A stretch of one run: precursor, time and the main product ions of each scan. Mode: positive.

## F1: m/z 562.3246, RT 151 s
104.108:5 119.087:2 133.068:2 133.103:3 395.185:3 411.178:2 411.193:8 503.249:21 545.283:23 562.322:100

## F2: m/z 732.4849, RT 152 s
489.357:33 549.416:70 613.344:24 634.446:18 672.388:8 672.404:7 672.425:13 672.467:8 673.399:100 715.329:6

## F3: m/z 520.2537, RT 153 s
147.015:7 147.023:3 239.161:6 239.172:2 241.060:7 321.029:46 335.169:7 377.087:95 433.150:44 503.232:100

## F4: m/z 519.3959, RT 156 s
239.160:100 303.234:31 321.247:6

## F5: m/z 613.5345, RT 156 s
279.229:34 280.237:33 298.242:12 405.370:17 406.378:22 436.348:14 484.244:13 560.472:31 578.484:100 596.500:54

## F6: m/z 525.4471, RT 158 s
104.108:21 105.112:6 125.001:8 184.073:100 185.076:27 239.046:9 469.113:18 469.128:7 507.359:52 523.707:7

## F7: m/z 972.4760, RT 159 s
525.177:2 581.240:16 637.302:100 654.329:27 972.476:16

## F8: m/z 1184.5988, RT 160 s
119.086:3 307.117:2 397.199:6 411.179:4 531.272:100 548.298:14 637.303:7 1184.590:40

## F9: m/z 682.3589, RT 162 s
337.037:1 393.079:1 525.186:2 525.215:1 581.247:16 622.333:2 637.300:22 680.144:1 682.363:100

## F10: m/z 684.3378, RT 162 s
147.067:3 219.176:8 583.236:3 583.262:6 639.306:3 639.322:13 643.313:100 661.324:96 679.322:4

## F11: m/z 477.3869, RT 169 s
59.062:11 133.089:4 181.090:10 372.937:7 390.967:11 435.171:58 459.375:13 460.291:24 460.306:8 477.389:100

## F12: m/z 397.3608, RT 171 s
119.085:100 133.066:11 149.025:47 150.027:44 256.963:35 263.129:20 274.972:14 337.294:29 380.200:13 380.219:33

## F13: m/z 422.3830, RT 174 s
89.061:8 133.086:6 149.030:6 151.096:17 277.214:11 319.282:100 387.273:18 387.328:31 405.358:38 422.388:9

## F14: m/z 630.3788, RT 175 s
100.112:19 119.082:24 133.061:7 263.129:12 307.120:7 355.068:9 397.192:12 531.278:47 589.346:9 630.376:100

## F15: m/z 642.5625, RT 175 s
245.226:4 263.240:12 281.245:30 299.258:14 317.266:19 326.295:3 417.380:4 579.494:5 597.489:4 642.563:100

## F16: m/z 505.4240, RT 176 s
244.916:20 313.038:7 323.222:8 408.343:9 487.429:17 488.252:3 488.286:9 488.306:6 505.423:100

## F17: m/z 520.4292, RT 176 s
133.084:14 177.114:13 183.075:10 184.076:26 223.169:18 279.235:12 467.390:21 485.400:42 503.307:100 503.397:65

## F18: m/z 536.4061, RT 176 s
104.108:12 119.088:2 184.071:7 238.176:4 256.968:2 281.053:3 281.130:2 299.059:3 503.115:6 536.413:100

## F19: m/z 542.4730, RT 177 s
225.189:33 453.403:18 461.434:26 471.409:45 482.357:26 489.425:92 507.433:100 525.429:29 525.449:69 542.465:28

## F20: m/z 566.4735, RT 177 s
149.094:6 237.187:10 251.206:38 405.376:7 449.364:10 495.416:15 531.434:100 549.441:5 549.454:34 566.474:51

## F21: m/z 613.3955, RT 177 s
219.177:27 279.227:100 280.234:73 316.258:41 553.233:54 559.481:82 560.479:65 577.487:44 595.504:34 596.489:67

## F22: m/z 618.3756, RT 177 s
88.113:100 337.234:63 338.223:7 338.244:7 339.243:53 464.212:8 558.339:27 600.429:9

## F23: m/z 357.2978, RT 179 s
73.047:16 95.084:15 135.120:28 214.950:42 247.240:46 265.251:100 283.261:19 296.958:15 339.284:50 340.348:52

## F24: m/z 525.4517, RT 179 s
104.104:12 105.110:9 184.071:100 185.078:15 342.304:27 465.366:33 471.409:25 489.420:15 507.351:11 525.449:50

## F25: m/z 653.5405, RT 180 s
59.063:7 184.074:4 373.185:4 373.201:3 533.329:7 539.406:2 593.454:6 617.473:6 636.314:7 653.542:100

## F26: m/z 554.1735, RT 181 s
207.032:12 223.062:36 225.043:9 266.998:23 281.049:27 299.059:11 355.069:95 371.099:100 537.141:12 554.175:14

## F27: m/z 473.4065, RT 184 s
59.065:7 162.095:2 189.103:11 195.030:10 455.373:6 455.399:100

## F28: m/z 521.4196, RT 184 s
119.084:10 278.130:5 504.285:46 521.415:100

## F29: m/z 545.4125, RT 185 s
165.030:6 183.043:20 229.003:33 247.162:4 265.175:3 321.243:14 379.106:11 435.169:100 545.417:68

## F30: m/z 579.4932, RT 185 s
93.069:3 119.081:2 279.220:3 330.932:6 421.361:7 537.378:16 543.474:20 561.474:42 561.500:46 579.491:100

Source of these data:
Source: Homo sapiens
Material: plasma
Clinical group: control
Data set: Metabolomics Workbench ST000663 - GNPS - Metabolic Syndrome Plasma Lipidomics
